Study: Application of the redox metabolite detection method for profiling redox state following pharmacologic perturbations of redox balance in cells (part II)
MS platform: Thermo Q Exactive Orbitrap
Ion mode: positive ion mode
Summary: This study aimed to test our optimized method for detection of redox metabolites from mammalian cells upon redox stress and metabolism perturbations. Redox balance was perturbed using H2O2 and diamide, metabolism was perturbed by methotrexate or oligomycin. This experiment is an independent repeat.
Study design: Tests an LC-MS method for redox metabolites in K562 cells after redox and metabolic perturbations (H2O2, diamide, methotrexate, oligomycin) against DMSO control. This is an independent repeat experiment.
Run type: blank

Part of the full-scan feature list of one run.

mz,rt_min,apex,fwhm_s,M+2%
167.034,13.35,3.7e4,9,-
344.034,13.35,3.6e4,11,-
173.117,13.35,3.3e4,24,-
308.885,13.35,3.1e4,9,-
202.927,13.35,3.1e4,15,-
198.113,13.35,3.0e4,11,-
340.846,13.35,2.9e4,9,-
397.270,13.35,2.9e4,9,-
124.938,13.35,2.9e4,9,-
206.089,13.39,4.7e4,37,-
212.033,13.39,3.2e4,11,-
176.989,13.39,3.2e4,13,-
121.040,13.43,4.1e4,35,-
404.848,13.46,5.3e4,79,-
102.091,13.46,5.1e4,61,-
383.217,13.46,5.0e4,39,-
115.095,13.46,4.8e4,68,-
135.080,13.46,4.0e4,18,-
342.170,13.46,4.0e4,15,-
200.201,13.46,3.9e4,37,-
180.102,13.46,3.5e4,11,-
463.147,13.50,4.5e4,33,-
327.078,13.50,4.2e4,9,-
140.068,13.50,4.1e4,15,-
266.172,13.50,3.4e4,11,-
123.092,13.50,3.3e4,9,-
294.227,13.50,2.9e4,18,-
86.060,13.54,4.9e4,101,-
760.218,13.54,3.3e4,9,-
158.081,13.54,2.8e4,11,-
185.154,13.57,5.1e4,199,-
90.091,13.57,5.1e4,50,-
906.628,13.57,4.5e4,9,-
432.280,13.57,4.2e4,20,-
193.134,13.57,2.9e4,13,-
308.279,13.59,7.1e3,9,-
139.017,13.61,4.8e4,11,-
239.932,13.61,4.8e4,44,-
115.954,13.61,4.4e4,72,-
274.274,13.61,3.9e4,13,-
220.887,13.61,2.8e4,15,-
456.858,13.61,2.5e4,9,-
686.201,13.65,5.0e4,15,-
223.064,13.65,4.3e4,26,-
324.868,13.65,3.9e4,11,-
242.907,13.65,3.8e4,15,-
188.129,13.65,3.7e4,24,-
231.159,13.65,3.0e4,28,-
163.112,13.65,2.8e4,9,-
226.937,13.68,4.6e4,39,-
218.984,13.68,4.3e4,22,-
251.070,13.68,4.2e4,24,-
251.200,13.68,4.0e4,31,-
300.910,13.68,3.6e4,11,-
278.269,13.68,3.5e4,18,-
157.086,13.68,3.5e4,15,-
187.097,13.68,3.4e4,13,-
398.874,13.72,5.4e4,175,-
171.101,13.72,3.8e4,9,-
259.190,13.72,3.4e4,22,-
127.112,13.72,3.2e4,9,-
137.096,13.72,2.8e4,9,-
142.123,13.76,4.4e4,364,-
206.089,13.76,3.9e4,33,-
624.235,13.76,3.5e4,20,-
223.169,13.76,3.2e4,13,-
176.989,13.76,3.1e4,11,-
162.100,13.76,2.4e4,11,-
906.378,13.79,3.8e4,9,-
200.165,13.79,3.0e4,9,-
236.222,13.79,3.0e4,18,-
220.925,13.86,4.3e4,31,-
130.086,13.86,3.7e4,37,-
378.905,13.90,4.2e4,22,-
405.300,13.90,3.9e4,46,-
136.112,13.90,3.8e4,20,-
178.123,13.94,4.7e4,13,-
327.078,13.94,4.4e4,28,-
255.232,13.94,3.8e4,35,-
280.935,13.94,3.7e4,11,-
197.117,13.94,3.5e4,22,-
257.149,13.94,3.3e4,9,-
212.164,13.94,3.3e4,28,-
539.163,13.94,3.1e4,9,-
274.274,13.94,3.0e4,15,-
224.164,13.97,4.3e4,9,-
230.175,13.97,4.2e4,31,-
121.040,13.97,3.7e4,39,-
344.868,13.97,3.6e4,9,-
118.069,13.97,3.4e4,20,-
277.967,13.97,3.4e4,20,-
386.869,14.01,3.6e4,15,-
100.039,14.01,3.4e4,11,-
180.102,14.01,3.1e4,18,-
300.201,14.05,5.2e4,92,-
223.064,14.05,4.4e4,24,-
425.287,14.05,4.1e4,13,-
409.183,14.05,3.7e4,15,-
227.175,14.05,3.4e4,9,-
174.001,14.05,3.2e4,13,-
168.123,14.08,4.8e4,81,-
178.131,14.08,4.4e4,50,-
165.091,14.08,3.2e4,22,-
277.179,14.08,3.1e4,9,-
171.101,14.12,4.7e4,11,-
167.034,14.12,4.2e4,15,-
254.994,14.12,3.7e4,18,-
103.956,14.12,3.5e4,9,-
186.149,14.12,3.4e4,22,-
218.984,14.12,3.4e4,11,-
175.990,14.12,3.0e4,11,-
198.124,14.16,5.4e4,210,-
218.139,14.16,3.8e4,11,-
297.960,14.16,3.8e4,15,-
291.640,14.16,3.5e4,9,-
130.086,14.16,3.3e4,15,-
123.092,14.16,2.9e4,9,-
242.919,14.19,5.5e4,105,-
223.169,14.19,4.7e4,20,-
223.954,14.19,4.2e4,11,-
340.267,14.19,4.2e4,9,-
760.219,14.19,3.7e4,13,-
241.216,14.19,3.6e4,15,-
112.967,14.19,3.5e4,28,-
239.932,14.19,2.8e4,9,-
213.094,14.23,5.3e4,261,-
326.146,14.23,4.2e4,15,-
278.269,14.23,4.1e4,39,-
211.096,14.23,4.0e4,9,-
305.251,14.23,3.8e4,39,-
456.858,14.23,3.4e4,11,-
131.086,14.23,3.4e4,18,-
206.067,14.23,3.0e4,11,-
335.157,14.27,4.6e4,9,-
322.886,14.27,4.3e4,53,-
200.201,14.27,4.1e4,31,-
244.902,14.27,4.0e4,15,-
159.100,14.27,3.8e4,20,-
174.947,14.27,3.5e4,31,-
502.810,14.27,3.1e4,13,-
178.123,14.30,4.0e4,18,-
290.269,14.30,3.8e4,18,-
200.165,14.30,3.3e4,18,-
346.031,14.30,3.2e4,24,-
201.973,14.30,2.9e4,9,-
153.051,14.30,2.7e4,13,-
425.287,14.34,4.8e4,13,-
302.886,14.34,4.7e4,74,-
226.159,14.34,4.3e4,22,-
115.075,14.34,4.1e4,18,-
230.175,14.34,3.9e4,35,-
187.133,14.34,3.8e4,15,-
109.101,14.34,3.6e4,33,-
416.373,14.34,3.6e4,24,-
257.149,14.34,3.6e4,20,-
224.164,14.34,3.5e4,11,-
171.101,14.38,5.3e4,13,-
225.196,14.38,5.0e4,234,-
206.089,14.38,4.6e4,20,-
463.147,14.38,4.5e4,39,-
136.112,14.38,3.7e4,39,-
155.118,14.38,3.1e4,13,-
251.070,14.38,2.8e4,15,-
306.902,14.41,5.1e4,81,-
139.017,14.41,5.1e4,9,-
480.829,14.41,3.8e4,11,-
193.134,14.41,3.2e4,9,-
186.185,14.45,4.7e4,68,-
170.118,14.45,4.5e4,39,-
240.931,14.45,3.7e4,18,-
344.868,14.45,3.5e4,55,-
241.216,14.45,3.0e4,11,-
171.101,14.49,5.3e4,18,-
183.138,14.49,4.7e4,31,-
107.070,14.49,3.8e4,37,-
158.081,14.49,3.7e4,20,-
115.095,14.49,3.6e4,15,-
180.159,14.49,3.4e4,26,-
397.269,14.49,3.3e4,11,-
112.967,14.49,3.2e4,11,-
131.086,14.49,2.6e4,13,-
258.922,14.52,4.0e4,22,-
251.200,14.52,3.7e4,22,-
193.122,14.52,3.5e4,33,-
199.133,14.52,3.4e4,28,-
180.102,14.52,3.2e4,13,-
476.306,14.52,2.9e4,9,-
236.222,14.52,2.7e4,9,-
386.868,14.56,4.6e4,48,-
223.169,14.56,3.8e4,11,-
121.101,14.56,3.6e4,13,-
178.035,14.56,3.6e4,15,-
404.847,14.56,3.5e4,20,-
279.180,14.56,3.3e4,18,-
332.331,14.56,3.2e4,15,-
259.956,14.56,3.0e4,13,-
280.175,14.56,3.0e4,22,-
226.936,14.56,2.9e4,13,-
346.031,14.59,4.5e4,13,-
227.175,14.59,3.8e4,18,-
